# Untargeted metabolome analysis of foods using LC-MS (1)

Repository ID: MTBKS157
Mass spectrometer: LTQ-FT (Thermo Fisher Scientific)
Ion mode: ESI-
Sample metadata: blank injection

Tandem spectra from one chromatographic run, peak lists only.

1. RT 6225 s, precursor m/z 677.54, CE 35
227.30:7 267.08:6 329.05:12 341.17:4 369.09:7 381.54:9 423.17:10 439.35:4 465.14:5 465.75:7 501.67:8 506.13:5 589.15:3 592.91:10 595.23:7 603.51:7 615.72:100 617.73:4 619.78:8 631.50:7 632.81:11 633.66:32 638.96:4 641.51:10 642.26:4 658.69:10 659.79:73 660.85:4

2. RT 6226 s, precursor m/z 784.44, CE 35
454.19:100 730.86:5 748.46:15

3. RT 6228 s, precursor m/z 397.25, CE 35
277.54:3 325.40:64 327.36:4 329.37:6 335.35:7 337.38:4 339.29:13 343.39:100 351.38:8 353.23:13 361.42:11 378.42:4 379.29:9

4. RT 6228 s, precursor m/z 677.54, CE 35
195.29:3 209.09:4 237.24:9 359.28:6 389.99:16 439.72:3 475.41:3 507.50:6 549.34:4 559.64:4 580.50:10 593.10:20 598.17:5 601.89:5 615.85:93 618.73:8 625.58:9 631.41:42 632.02:3 632.68:10 633.70:12 635.23:8 641.80:16 649.86:26 659.68:100 677.71:13

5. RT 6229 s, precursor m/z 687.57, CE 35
339.14:4 641.76:100 669.31:3

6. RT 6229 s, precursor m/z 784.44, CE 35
439.26:6 454.26:100 748.52:25 766.59:5

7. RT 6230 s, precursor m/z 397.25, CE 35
251.27:5 291.33:5 307.34:3 309.45:4 311.59:11 312.28:7 317.24:7 325.40:82 329.32:3 335.38:22 339.22:11 343.27:100 351.33:14 353.21:33 355.22:5 357.26:3 361.15:10 378.68:15 379.43:28

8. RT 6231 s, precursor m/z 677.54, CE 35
311.54:4 315.20:8 325.27:5 333.19:4 349.32:5 404.48:3 407.23:4 411.44:5 417.27:4 433.34:10 539.41:4 578.01:4 587.87:6 613.14:15 614.21:4 615.76:100 631.51:4 632.40:3 633.49:46 641.54:14 643.47:5 659.71:35 661.08:4

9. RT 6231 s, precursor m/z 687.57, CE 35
627.49:3 641.65:100 643.60:4 651.55:7 669.64:3

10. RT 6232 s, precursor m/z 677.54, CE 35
245.05:16 271.47:100 281.23:24 339.26:19 367.22:17 373.10:16 401.78:36 407.40:21 415.44:23 430.96:15 449.24:39 477.08:32 550.52:28 570.30:23 575.74:30 598.09:21 600.04:20 615.41:50 616.91:87 619.89:18 627.43:14 633.84:43 634.53:18 635.60:38 643.49:98 660.83:41 661.74:63 663.16:25

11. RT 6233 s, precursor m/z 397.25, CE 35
281.25:5 312.80:5 317.30:10 323.27:5 325.33:100 329.26:4 335.42:22 336.65:5 339.32:24 343.43:94 351.38:13 353.22:28 357.00:6 361.39:4 369.26:8 370.51:3 379.21:28

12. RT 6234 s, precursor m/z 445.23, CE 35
229.65:18 235.44:37 249.12:35 259.55:10 277.72:61 291.34:15 331.10:17 335.30:31 345.18:11 353.37:45 354.28:23 355.52:15 369.41:12 381.03:49 387.63:19 388.45:55 389.34:40 390.46:26 399.24:13 401.63:19 407.54:13 408.27:18 409.40:23 417.00:25 427.27:100 429.39:13 439.02:38 439.62:10

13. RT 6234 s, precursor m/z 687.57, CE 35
641.66:100 669.67:4 687.64:8

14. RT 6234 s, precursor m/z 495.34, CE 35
211.05:13 242.87:9 287.33:3 367.25:3 381.47:4 389.56:7 431.20:100 433.35:6 437.46:17 439.33:3 443.39:4 449.45:4 450.45:6 451.39:8 457.15:7 459.27:15 476.40:37 477.34:100 478.48:33 479.48:10 480.26:7 493.15:7 495.38:8

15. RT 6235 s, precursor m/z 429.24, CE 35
143.82:20 158.99:20 162.06:8 175.93:8 179.10:8 211.49:9 263.27:20 271.29:8 283.16:9 327.38:12 337.35:7 339.31:98 341.25:100 343.14:30 355.23:19 355.95:10 357.34:24 371.11:7 375.58:6 384.13:20 385.40:27 391.18:7 393.29:28 396.42:18 410.35:35 411.36:84 412.29:11 413.27:12

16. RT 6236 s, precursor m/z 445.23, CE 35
248.57:17 251.35:17 260.16:28 265.16:23 277.20:17 279.35:16 289.15:18 319.52:15 337.37:36 339.29:42 345.36:36 353.42:33 355.47:18 381.01:100 383.39:24 386.16:47 387.38:20 388.53:57 389.41:32 390.32:33 391.54:23 401.37:46 403.48:19 409.34:24 411.34:20 414.44:28 417.36:16 427.35:93

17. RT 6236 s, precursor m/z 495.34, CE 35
155.00:5 242.78:7 283.25:3 311.16:6 365.84:9 381.30:10 393.49:10 397.59:3 409.34:8 411.43:4 431.02:82 433.48:16 449.10:27 451.45:28 452.37:8 456.10:5 457.32:7 459.28:27 460.64:6 461.34:7 463.30:11 476.23:16 477.45:100 478.48:50 479.32:23 480.34:10 493.45:4 495.31:7

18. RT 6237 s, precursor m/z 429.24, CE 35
143.90:9 158.91:16 161.10:7 176.04:9 179.04:18 190.98:7 247.08:7 263.26:12 321.36:9 339.31:69 341.39:94 355.26:7 357.42:24 371.11:8 372.35:16 375.55:7 384.78:17 386.83:7 387.46:21 392.77:18 393.51:8 394.36:6 401.15:16 409.14:6 410.66:30 411.39:100 412.30:10 414.26:23

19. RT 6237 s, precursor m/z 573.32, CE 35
461.39:4 463.21:4 513.33:4 519.45:100 520.62:10 521.54:50 531.62:9 539.15:3 556.81:9 557.72:6 571.21:4

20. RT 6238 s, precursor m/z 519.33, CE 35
223.13:3 265.07:15 463.40:6 465.37:11 475.38:45 476.44:12 501.45:100 502.52:37 503.50:47 504.42:13

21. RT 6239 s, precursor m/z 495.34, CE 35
166.83:4 210.96:4 242.87:6 283.32:5 331.24:7 358.32:7 369.24:5 371.60:4 393.53:5 407.51:5 431.05:68 432.18:5 433.49:11 437.20:5 437.81:4 449.23:17 450.89:17 451.68:4 452.57:4 459.32:5 464.71:10 467.55:4 468.16:8 476.56:26 477.43:100 478.35:5 479.44:36 492.90:4

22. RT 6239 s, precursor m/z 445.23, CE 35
151.04:16 183.29:24 241.21:20 243.14:15 261.26:13 313.02:35 315.23:18 335.40:13 337.26:44 353.30:48 354.74:22 357.44:40 373.39:27 381.00:75 382.19:24 385.34:23 387.43:23 388.46:100 390.58:28 391.41:30 399.24:28 401.27:71 403.65:39 407.53:18 413.58:22 426.62:85 427.61:53 441.26:17

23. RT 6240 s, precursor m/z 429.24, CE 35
157.12:6 159.97:8 161.89:20 178.94:16 219.13:5 313.30:9 325.34:12 337.55:6 339.33:57 341.34:78 349.22:5 355.31:6 357.35:34 371.61:6 372.76:14 383.93:15 385.40:18 387.45:12 393.25:31 395.62:7 397.13:8 401.16:7 402.60:8 409.37:13 410.36:10 411.34:100 412.31:7 414.34:21

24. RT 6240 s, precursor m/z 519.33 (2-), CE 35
265.12:14 463.39:10 465.50:10 475.39:31 476.43:11 501.44:100 502.57:37 503.46:36 504.38:18

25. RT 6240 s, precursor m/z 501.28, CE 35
179.03:41 361.49:3 379.04:4 389.41:69 429.37:10 443.57:3 444.95:3 447.32:100 455.33:11 457.63:9 460.79:4 465.01:11 473.43:5 483.12:40

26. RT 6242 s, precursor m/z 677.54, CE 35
291.70:10 297.41:4 339.36:7 411.48:22 424.92:15 435.34:5 453.27:8 543.25:13 558.52:8 573.66:10 591.60:8 592.99:26 593.69:6 599.87:5 605.63:24 611.53:12 616.76:100 617.76:11 618.48:4 619.55:22 633.04:11 633.96:5 634.68:12 635.53:8 637.73:3 643.65:49 661.10:80 661.92:39

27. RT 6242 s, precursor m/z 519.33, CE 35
265.06:16 463.48:17 465.47:10 475.39:36 476.33:17 485.41:4 501.41:100 502.49:49 503.43:50 504.56:15

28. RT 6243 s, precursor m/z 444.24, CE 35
150.87:8 154.99:6 179.06:13 230.20:5 238.39:8 295.16:7 297.32:11 299.38:5 303.10:6 314.27:16 325.54:10 336.33:5 338.38:6 354.46:18 356.35:10 372.52:10 382.20:6 385.36:5 387.35:100 388.27:19 389.42:29 390.57:8 400.41:7 407.43:6 408.35:32 409.88:7 425.35:22 426.52:13

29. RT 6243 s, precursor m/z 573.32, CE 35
495.42:3 519.44:100 520.56:16 521.54:93 530.89:4 536.98:3 538.88:4 557.57:15

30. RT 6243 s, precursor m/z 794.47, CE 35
463.82:3 748.53:100 775.68:6

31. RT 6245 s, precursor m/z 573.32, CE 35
519.51:100 555.49:3

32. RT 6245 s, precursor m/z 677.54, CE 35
335.97:11 351.17:4 356.34:6 362.61:9 385.40:14 412.69:7 447.48:11 454.99:4 471.22:8 504.34:6 530.57:8 587.44:6 590.23:16 597.33:33 598.92:10 603.97:12 606.52:16 614.13:4 615.80:100 616.84:69 632.20:7 633.31:9 637.05:6 642.07:23 642.81:5 659.84:73 660.77:48 661.42:12

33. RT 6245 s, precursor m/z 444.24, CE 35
189.20:7 195.20:6 271.36:7 289.31:12 296.40:17 303.22:8 311.16:7 336.30:14 339.35:7 340.60:5 341.41:25 354.05:18 359.40:16 387.32:100 388.39:20 389.25:5 390.05:22 395.45:10 399.43:31 403.65:9 407.10:12 408.04:12 408.82:7 416.70:5 425.50:64 426.55:9 427.43:6 435.42:6

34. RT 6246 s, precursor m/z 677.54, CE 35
213.03:10 271.40:4 278.89:5 292.09:4 315.07:14 340.58:11 349.55:10 417.54:38 461.40:5 495.58:10 507.80:38 521.47:7 523.54:11 589.25:17 590.00:9 591.02:24 605.40:11 607.71:6 616.97:51 617.75:6 621.02:7 633.08:5 635.58:32 643.49:39 647.53:38 660.61:39 661.62:100 662.45:37

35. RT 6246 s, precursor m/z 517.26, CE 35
265.16:3 266.23:3 278.94:4 361.50:7 375.76:5 403.76:11 463.44:100 473.40:12 475.49:19 499.43:16 501.47:7

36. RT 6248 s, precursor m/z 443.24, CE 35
155.39:6 197.40:7 223.31:7 253.59:6 259.14:12 275.95:5 283.75:8 293.12:9 297.16:15 319.26:6 335.46:9 337.32:16 349.33:9 353.38:100 355.26:16 367.28:6 380.38:11 382.54:9 385.45:5 387.35:71 389.14:63 396.64:15 397.51:12 399.19:31 400.05:15 407.31:55 415.36:19 425.14:46

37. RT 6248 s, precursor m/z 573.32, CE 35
519.53:100 555.42:4

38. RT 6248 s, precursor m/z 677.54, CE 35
204.38:4 275.73:10 312.21:5 343.45:4 387.57:24 400.13:6 422.00:11 427.48:4 475.47:3 586.38:4 597.01:6 597.72:7 615.79:100 616.61:46 618.70:7 620.55:7 629.29:12 632.31:4 633.78:17 634.64:52 635.29:19 640.56:3 641.86:7 642.73:11 649.67:11 659.72:59 660.73:65

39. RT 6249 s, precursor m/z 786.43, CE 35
454.32:12 455.43:23 456.20:100 740.04:3 741.84:4 748.42:7 750.60:7

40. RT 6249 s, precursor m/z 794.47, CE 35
464.37:4 748.60:100 775.81:5

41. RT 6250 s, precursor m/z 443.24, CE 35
151.14:11 182.89:6 221.06:8 277.35:11 292.92:18 295.41:8 335.37:32 337.21:14 339.33:15 343.13:6 353.37:32 355.18:7 355.83:9 359.18:7 368.82:10 371.40:6 374.16:8 383.25:6 387.43:100 388.39:18 389.43:33 398.36:12 399.34:14 405.33:6 407.23:68 415.51:9 424.61:32 425.39:32

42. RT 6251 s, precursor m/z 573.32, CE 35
519.44:100

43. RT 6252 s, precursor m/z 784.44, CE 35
439.26:5 454.17:100 748.54:18 765.67:3

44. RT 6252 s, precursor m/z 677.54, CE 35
298.27:4 310.98:7 315.32:5 327.36:6 333.18:4 391.68:4 402.45:4 480.68:4 536.62:3 560.29:9 564.61:17 572.79:14 578.92:3 590.18:5 597.24:19 598.71:9 601.63:11 614.12:4 615.79:24 616.83:51 624.44:5 632.57:12 659.65:100 660.65:40 661.91:3

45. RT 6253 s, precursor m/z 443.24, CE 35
158.97:8 179.01:10 209.33:13 243.25:17 259.33:9 273.16:8 274.45:10 275.23:9 277.45:13 282.31:9 313.33:9 327.50:9 339.23:16 353.33:43 355.14:23 369.45:9 371.36:20 387.45:100 388.37:18 389.30:14 399.41:15 400.18:27 404.95:8 407.27:44 415.62:12 424.23:15 425.42:61 426.30:10

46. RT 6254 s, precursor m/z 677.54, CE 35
311.25:5 350.35:27 379.06:12 410.18:5 427.15:9 433.27:6 449.19:6 461.35:6 484.40:6 521.37:26 524.34:8 561.57:12 573.43:8 579.59:8 591.45:16 593.30:16 603.55:8 612.93:10 615.68:100 616.57:5 617.18:7 617.97:5 631.39:23 632.85:31 641.27:12 641.89:8 659.03:35 659.73:85

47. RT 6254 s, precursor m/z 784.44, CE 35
439.35:3 454.21:100 739.62:5 748.46:13

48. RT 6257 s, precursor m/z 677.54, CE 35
199.12:7 253.23:12 291.06:7 301.13:7 328.45:12 335.22:13 339.65:12 385.26:6 395.28:7 481.78:7 485.61:18 527.54:11 533.17:8 547.24:7 579.38:8 587.82:6 605.90:9 606.71:17 609.32:7 614.41:29 615.73:89 623.86:11 633.65:20 639.64:7 640.91:24 641.56:6 659.21:100 659.93:75

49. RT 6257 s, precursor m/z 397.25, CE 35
215.03:5 249.12:7 309.53:3 311.61:4 325.36:80 335.30:9 337.31:5 339.22:18 341.48:4 343.38:100 351.53:7 353.29:14 361.19:6 379.43:22

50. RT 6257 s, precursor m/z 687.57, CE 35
339.35:3 641.76:100 669.44:3

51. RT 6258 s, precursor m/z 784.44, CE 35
439.33:3 454.17:100 730.59:4 748.64:17
